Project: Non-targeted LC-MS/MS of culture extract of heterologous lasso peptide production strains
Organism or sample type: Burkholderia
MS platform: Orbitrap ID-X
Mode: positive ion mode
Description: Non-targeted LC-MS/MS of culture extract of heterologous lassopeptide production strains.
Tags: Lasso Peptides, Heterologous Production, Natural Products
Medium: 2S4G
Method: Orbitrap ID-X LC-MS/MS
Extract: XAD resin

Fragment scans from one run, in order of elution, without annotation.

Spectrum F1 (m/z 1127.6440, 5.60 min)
    1127.6381  46
    929.5106  100
    928.5079  49
    927.5044  16
    784.4726  26
    783.4690  23
    782.4656  14
    684.4011  8
    683.3986  6
    586.3365  13
    585.3325  22
    584.3300  23
    583.3281  10
    556.3390  5
    474.3002  5
    473.2982  6
    457.2733  12
    456.2696  16
    455.2687  6
    429.2794  6
    428.2773  9
    427.2716  5
    359.2155  6
    358.2139  5
    345.1887  5
    344.1873  11
    343.1860  15
    342.1830  13
    246.1329  9
    245.1292  12
    229.1185  6
    227.1036  7
    218.1375  6
    217.1344  10
    121.0842  5
    120.0809  20

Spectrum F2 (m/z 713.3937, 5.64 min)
    655.4006  100
    394.2213  6
    366.2272  5
    263.1433  12
    244.1326  7
    229.1594  10
    228.1421  19
    227.1054  7
    226.1258  24
    213.1272  6
    201.1255  7
    199.1110  8
    197.1312  5
    189.0903  15
    187.1102  8
    183.1526  10
    173.0951  9
    172.0785  6
    171.0794  23
    159.0939  9
    155.0843  17
    143.1199  7
    143.0837  10
    136.0781  10
    132.0670  6
    130.0668  7
    129.1042  17
    127.0885  15
    120.0826  40
    120.0672  5
    116.0724  14
    110.0730  21
    86.0977  71
    86.0613  24
    84.0820  18
    84.0456  11

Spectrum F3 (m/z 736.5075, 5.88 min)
    691.4590  2
    373.1792  5
    235.1580  3
    229.1587  2
    221.1423  2
    203.1061  6
    191.1312  5
    189.0904  3
    177.1152  10
    175.0992  2
    171.0794  4
    147.1039  12
    143.0839  2
    133.0880  58
    131.0724  3
    129.0928  3
    127.0886  2
    120.0825  5
    116.0723  2
    110.0729  5
    103.0769  10
    101.0611  8
    89.0609  100
    87.0453  18
    86.0976  6
    86.0612  7
    84.0818  3

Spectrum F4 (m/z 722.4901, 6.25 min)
    235.1583  4
    205.1473  3
    191.1310  8
    177.1152  10
    175.0994  2
    147.1039  15
    145.0883  2
    133.0880  57
    131.0722  4
    129.0930  3
    103.0769  14
    101.0612  13
    89.0609  100
    87.0453  19

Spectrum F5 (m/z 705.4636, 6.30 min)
    358.2042  18
    243.1379  2
    227.1067  8
    207.1163  5
    199.1113  5
    191.1312  5
    189.0902  3
    177.1152  6
    171.0795  2
    147.1040  14
    133.0880  47
    131.0724  3
    129.0929  3
    120.0826  4
    103.0769  12
    101.0612  15
    89.0609  100
    87.0453  20
    86.0976  5
    86.0612  4

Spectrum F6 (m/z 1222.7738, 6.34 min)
    1222.7783  22
    1205.7424  3
    353.2194  2
    309.1949  3
    283.1790  3
    265.1649  2
    221.1404  6
    177.1136  23
    175.0981  10
    173.1180  2
    147.1028  3
    133.0869  100
    131.0712  10
    129.0918  5
    127.0759  3
    120.0815  3
    117.0918  6
    113.0607  3

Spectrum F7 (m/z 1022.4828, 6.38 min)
    1004.4824  54
    994.4971  59
    909.4071  22
    891.3966  17
    881.4102  12
    762.3372  19
    744.3307  21
    675.3052  46
    657.2943  25
    647.3077  27
    630.2837  15
    576.3098  17
    562.2209  100
    544.2097  68
    516.2128  18
    462.2726  23
    447.1925  59
    419.1976  88
    337.2557  12
    316.1531  13
    303.1745  13
    301.1547  26
    298.1433  21
    284.1275  100
    279.1005  21
    229.1202  21
    227.1049  84
    207.1147  27
    201.1250  45
    199.1094  48
    193.0989  21
    187.0730  15
    183.1146  18
    138.1289  12
    136.0767  57
    120.0816  28

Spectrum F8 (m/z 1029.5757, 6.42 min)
    516.2973  2
    514.2825  11
    498.2878  10
    496.2718  10
    480.2775  25
    478.2621  37
    462.2671  100
    460.2520  28
    378.1733  2
    353.2472  6
    352.1578  4
    337.2525  33
    335.2369  21
    319.2419  13
    317.2260  4
    253.1588  2
    241.1948  3
    227.1797  2
    227.1430  9
    213.1636  4
    209.1327  4
    208.0638  8
    126.0217  11

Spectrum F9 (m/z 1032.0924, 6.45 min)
    498.2876  7
    481.2804  6
    480.2772  21
    463.2703  23
    462.2669  100
    338.2559  6
    337.2524  33
    320.2456  2
    319.2421  12
    227.1796  3
    227.1429  5
    213.1637  3
    209.1325  4
    208.0638  4
    126.0217  8

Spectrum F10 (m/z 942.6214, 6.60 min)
    942.6189  11
    279.1814  2
    235.1540  5
    221.1387  4
    191.1277  10
    189.1118  2
    177.1121  21
    175.0963  5
    147.1014  17
    133.0857  100
    131.1063  2
    131.0701  7
    129.0906  5
    127.0751  3
    117.0907  3
    103.0751  8
    101.0594  13

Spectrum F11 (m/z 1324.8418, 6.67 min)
    1324.8364  26
    1085.5021  5
    1084.5005  5
    1066.4897  2
    552.2036  5
    551.2004  14
    534.1944  3
    533.1896  8
    516.1864  4
    515.1795  2
    499.3014  2
    498.2882  5
    481.2817  2
    480.2778  7
    463.2704  6
    462.2675  26
    338.2552  2
    337.2527  8
    319.2422  2
    283.1751  3
    265.1650  3
    235.1543  3
    221.1385  6
    219.1228  3
    191.1278  3
    177.1121  26
    175.0964  9
    173.1172  2
    147.1014  4
    133.0857  100
    131.0700  10
    129.0909  5
    127.0750  4
    117.0908  5

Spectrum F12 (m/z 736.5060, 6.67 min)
    249.1742  3
    235.1586  3
    205.1473  5
    191.1311  8
    189.1154  2
    177.1153  7
    161.1199  3
    147.1040  20
    145.0883  3
    133.0881  47
    131.0724  3
    129.0930  3
    117.0928  3
    103.0769  24
    103.0405  3
    101.0612  19
    89.0610  100
    87.0453  20

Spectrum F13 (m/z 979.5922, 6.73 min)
    498.2883  8
    480.2777  22
    464.3006  9
    462.2672  100
    446.2906  17
    428.2802  10
    410.2699  6
    353.2476  4
    337.2527  31
    335.2372  13
    319.2424  11
    317.2269  4
    227.1797  2
    227.1432  7
    213.1640  3
    209.1328  5
    208.0641  4
    199.1483  2
    126.0219  6

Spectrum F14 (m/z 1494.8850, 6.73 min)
    1031.5891  7
    979.5922  4
    516.2988  7
    498.2883  22
    480.2775  30
    464.3001  8
    462.2670  100
    446.2903  7
    428.2799  4
    353.2472  2
    337.2522  27
    335.2368  4
    319.2418  9
    227.1426  5
    209.1319  4
    208.0634  3

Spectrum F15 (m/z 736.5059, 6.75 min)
    293.2012  2
    249.1741  3
    235.1586  3
    205.1473  4
    191.1311  9
    177.1153  6
    161.1198  2
    147.1039  26
    145.0882  2
    133.0880  41
    131.0723  3
    129.0931  3
    103.0769  21
    101.0612  18
    89.0609  100
    87.0453  17

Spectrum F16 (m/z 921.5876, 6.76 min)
    516.2990  3
    498.2887  11
    480.2779  24
    462.2674  100
    406.2957  9
    388.2861  4
    370.2736  3
    353.2481  6
    337.2526  30
    335.2368  5
    319.2424  11
    227.1428  5
    213.1638  3
    209.1323  4
    208.0638  4
    199.1476  2
    126.0215  7

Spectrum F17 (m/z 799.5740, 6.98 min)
    741.4576  4
    391.2862  2
    373.2737  29
    355.2626  100
    354.2494  3
    337.2512  8
    245.1528  3
    241.1943  3
    213.1631  5
    133.0854  3
    89.0592  3

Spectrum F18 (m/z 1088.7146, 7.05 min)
    1088.7213  18
    323.2081  2
    297.1912  2
    283.1763  2
    279.1814  3
    239.1492  2
    235.1545  5
    221.1385  6
    205.1435  2
    191.1279  9
    189.1121  3
    177.1121  19
    175.0965  6
    147.1013  19
    145.0857  3
    133.0856  100
    131.1062  2
    131.0701  7
    129.0907  7
    127.0751  4
    117.0908  3
    103.0750  11

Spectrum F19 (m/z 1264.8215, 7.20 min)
    1264.8210  23
    323.2075  2
    283.1764  3
    279.1810  3
    235.1541  4
    221.1387  6
    191.1277  6
    177.1121  24
    175.0965  6
    173.1170  2
    147.1014  10
    133.0857  100
    131.1064  2
    131.0701  8
    129.0908  5
    127.0750  3
    117.0907  4

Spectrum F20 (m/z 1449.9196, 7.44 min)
    984.5356  16
    931.6272  2
    904.6484  3
    519.2283  16
    504.2069  2
    501.2173  20
    483.2072  11
    466.3163  40
    448.3061  26
    430.2963  56
    412.2858  100
    337.2527  38
    319.2426  12
    227.1427  3
    213.1637  3
    209.1325  5
    199.1483  2
    158.0809  3

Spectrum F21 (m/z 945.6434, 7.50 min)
    887.5468  3
    689.1371  2
    480.3307  29
    462.3203  22
    444.3102  39
    430.2982  4
    426.3003  100
    412.2845  12
    408.2949  5
    354.2797  3
    337.2520  27
    319.2413  13
    295.2433  2
    293.2267  2
    241.1963  2
    227.1794  4
    227.1427  3
    213.1638  5
    209.1322  6
    199.1481  2
    172.0968  8
    133.0861  3

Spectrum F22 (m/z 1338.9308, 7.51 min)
    466.3156  35
    453.6839  4
    448.3053  24
    430.2950  47
    412.2848  100
    408.3132  6
    372.2895  10
    354.2785  13
    345.3832  3
    337.2520  34
    319.2417  9
    227.1428  4
    209.1322  3
    158.0806  4

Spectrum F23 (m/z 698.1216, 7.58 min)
    221.1423  3
    191.1308  2
    177.1152  15
    175.0994  3
    147.1040  3
    146.0960  2
    134.0913  4
    133.0880  55
    131.0724  4
    129.0931  4
    124.0826  4
    117.0927  4
    102.0690  8
    101.0611  6
    90.0643  5
    89.0609  100
    87.0453  32
    85.0659  3

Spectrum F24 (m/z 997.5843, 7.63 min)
    498.2885  4
    482.2932  6
    480.2778  37
    464.2829  99
    462.2674  100
    339.2686  8
    337.2529  22
    321.2581  4
    319.2426  6
    288.1273  2
    241.1955  3
    227.1798  3
    227.1434  2
    215.1797  4
    213.1641  3
    208.0642  11
    201.1640  4
    199.1484  2
    175.1483  3
    161.1324  2
    126.0219  15

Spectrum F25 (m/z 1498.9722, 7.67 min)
    1498.9596  10
    999.5952  2
    500.3036  4
    482.2931  13
    465.2861  3
    464.2828  100
    339.2683  7
    321.2580  3
    221.1384  3
    215.1795  3
    208.0638  3
    201.1637  3
    177.1120  10
    175.0964  3
    147.1013  3
    133.0858  39
    131.0701  3
    129.0908  2

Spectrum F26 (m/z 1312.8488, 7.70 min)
    500.3027  3
    483.2958  9
    482.2925  16
    465.2856  55
    464.2821  100
    340.2708  4
    339.2679  8
    321.2571  3
    215.1790  3
    208.0632  5
    201.1633  4
    175.1476  2
    126.0213  7

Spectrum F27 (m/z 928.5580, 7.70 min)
    522.2844  67
    504.2742  44
    486.2635  100
    361.2491  4
    148.0033  31
    133.0853  3

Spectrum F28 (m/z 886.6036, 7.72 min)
    556.2202  3
    535.1996  2
    480.3302  10
    462.3208  15
    444.3104  58
    426.3003  100
    408.2850  2
    355.2620  3
    353.2485  3
    337.2520  44
    319.2419  16
    241.1574  2
    227.1424  4
    225.1635  3
    213.1630  4
    209.1323  7
    199.1475  3
    172.0965  6
    159.1166  3
    133.0854  5

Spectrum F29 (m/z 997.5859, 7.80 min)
    500.3040  6
    498.2875  6
    482.2927  9
    480.2774  32
    464.2827  100
    462.2672  14
    382.2050  2
    355.2635  9
    354.1724  2
    339.2684  13
    337.2528  10
    321.2584  5
    229.1591  2
    215.1801  3
    211.1488  2
    208.0643  3
    126.0221  10

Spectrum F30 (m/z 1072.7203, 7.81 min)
    1072.7131  18
    1055.5142  3
    1037.5070  2
    983.4725  2
    538.2114  3
    520.2017  23
    518.1908  5
    464.2833  3
    381.2480  2
    351.2382  2
    337.2214  3
    293.1965  3
    279.1804  3
    249.1694  3
    235.1534  7
    221.1381  3
    205.1430  4
    191.1273  14
    189.1116  3
    177.1117  17
    175.0960  4
    147.1011  30
    145.0854  4
    133.0854  100
    131.1060  3
    131.0699  6
    129.0906  7
    127.0748  4
    117.0906  4
    103.0749  17

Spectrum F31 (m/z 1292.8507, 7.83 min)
    1292.8513  24
    337.2229  2
    323.2068  2
    297.1920  2
    293.1973  2
    283.1759  3
    279.1811  3
    239.1491  2
    235.1543  6
    221.1384  4
    205.1439  2
    191.1278  11
    189.1123  3
    177.1121  19
    175.0964  6
    173.1171  3
    147.1014  17
    145.0857  3
    133.0857  100
    131.1064  3
    131.0701  8
    129.0908  9
    127.0751  4
    117.0908  3

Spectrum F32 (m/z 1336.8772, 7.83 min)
    1336.8728  27
    381.2505  2
    367.2332  2
    337.2238  2
    323.2072  2
    293.1981  2
    283.1759  4
    279.1814  2
    249.1700  2
    239.1493  2
    235.1542  6
    221.1384  6
    191.1277  11
    189.1122  3
    177.1121  24
    175.0963  5
    173.1171  2
    147.1014  17
    145.0858  3
    143.1064  2
    133.0857  100
    131.1065  3
    131.0700  7
    129.0908  7
    127.0750  5

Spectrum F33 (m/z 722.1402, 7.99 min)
    235.1602  3
    221.1442  4
    191.1325  4
    177.1163  18
    175.1007  2
    173.1208  2
    147.1049  5
    146.0969  3
    134.0925  5
    133.0888  59
    131.0912  3
    131.0731  5
    129.0940  6
    127.0781  3
    124.0835  5
    117.0936  5
    113.0620  3
    109.0778  3
    103.0775  3
    102.0697  9
    101.0619  10
    90.0650  5
    89.0616  100
    89.0546  16
    87.0458  35
    87.0391  5
    85.0664  4

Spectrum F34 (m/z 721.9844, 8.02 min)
    235.1585  3
    221.1424  4
    191.1311  4
    177.1153  19
    175.0991  3
    173.1203  3
    168.1096  2
    147.1039  4
    146.0960  4
    134.0914  3
    133.0880  61
    131.0904  2
    131.0723  4
    129.0930  7
    127.0774  2
    124.0825  5
    117.0927  5
    113.0614  2
    109.0770  3
    103.0769  3
    102.0690  9
    101.0612  8
    90.0643  3
    89.0609  100
    87.0453  34
    85.0660  5

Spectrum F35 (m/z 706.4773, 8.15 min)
    235.1586  3
    221.1424  3
    191.1312  7
    177.1153  14
    175.0995  2
    173.1203  2
    147.1040  11
    133.0880  56
    131.0905  3
    131.0723  4
    129.0930  7
    127.0773  2
    124.0825  2
    117.0928  4
    109.0770  3
    103.0769  9
    103.0404  8
    102.0690  5
    101.0612  14
    90.0644  2
    89.0610  100
    87.0635  5
    87.0453  30
    85.0660  5

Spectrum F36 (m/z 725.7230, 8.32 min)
    235.1589  2
    221.1424  5
    177.1153  17
    175.0993  3
    168.1097  3
    147.1040  3
    146.0961  4
    134.0915  4
    133.0880  55
    131.0906  2
    131.0725  6
    129.0929  5
    127.0774  2
    124.0825  7
    117.0927  6
    115.0769  3
    113.0614  3
    109.0768  2
    103.0769  2
    103.0404  3
    102.0690  13
    101.0612  8
    90.0643  3
    89.0610  100
    87.0453  37
    85.0659  4

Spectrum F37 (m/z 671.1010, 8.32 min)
    221.1416  5
    191.1303  2
    177.1146  18
    175.0989  3
    168.1095  2
    147.1033  3
    146.0954  4
    134.0911  3
    133.0876  59
    131.0901  2
    131.0719  5
    129.0925  5
    127.0769  3
    124.0821  8
    117.0924  6
    115.0768  2
    113.0612  2
    109.0766  3
    103.0764  2
    102.0687  12
    101.0608  9
    90.0641  6
    89.0607  100
    88.0485  3
    87.0450  41
    85.0657  5
    80.0553  10

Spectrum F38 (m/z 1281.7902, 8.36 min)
    1281.7747  100
    1223.7750  7
    875.4981  6
    873.4971  90
    872.4955  20
    871.4903  10
    855.4886  12
    854.4804  3
    853.4750  7
    837.4744  4
    501.2180  4
    483.2039  6
    465.2005  7
    463.1943  4
    448.3050  31
    447.2011  15
    446.2002  3
    445.1920  12
    438.6641  3
    430.2946  34
    429.1928  12
    428.1964  7
    427.1841  9
    426.1849  3
    425.1654  3
    412.2846  36
    409.1782  4
    373.2729  10
    355.2619  5
    344.7896  2
    337.2517  9
    319.2432  3
    263.9472  2
    238.1365  2
    227.1789  2
    133.0848  12

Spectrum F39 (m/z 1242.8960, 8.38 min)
    817.5778  6
    799.5698  3
    426.3207  9
    425.3090  4
    424.3048  4
    391.2852  4
    374.2776  3
    373.2736  100
    372.2617  4
    371.2581  6
    355.2625  36
    337.2520  3
    177.1118  3
    133.0857  11

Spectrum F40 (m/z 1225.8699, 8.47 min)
    817.5808  5
    799.5701  3
    391.2849  2
    373.2738  60
    355.2625  100
    337.2520  5
    319.2418  3
    245.1534  3
    213.1633  2
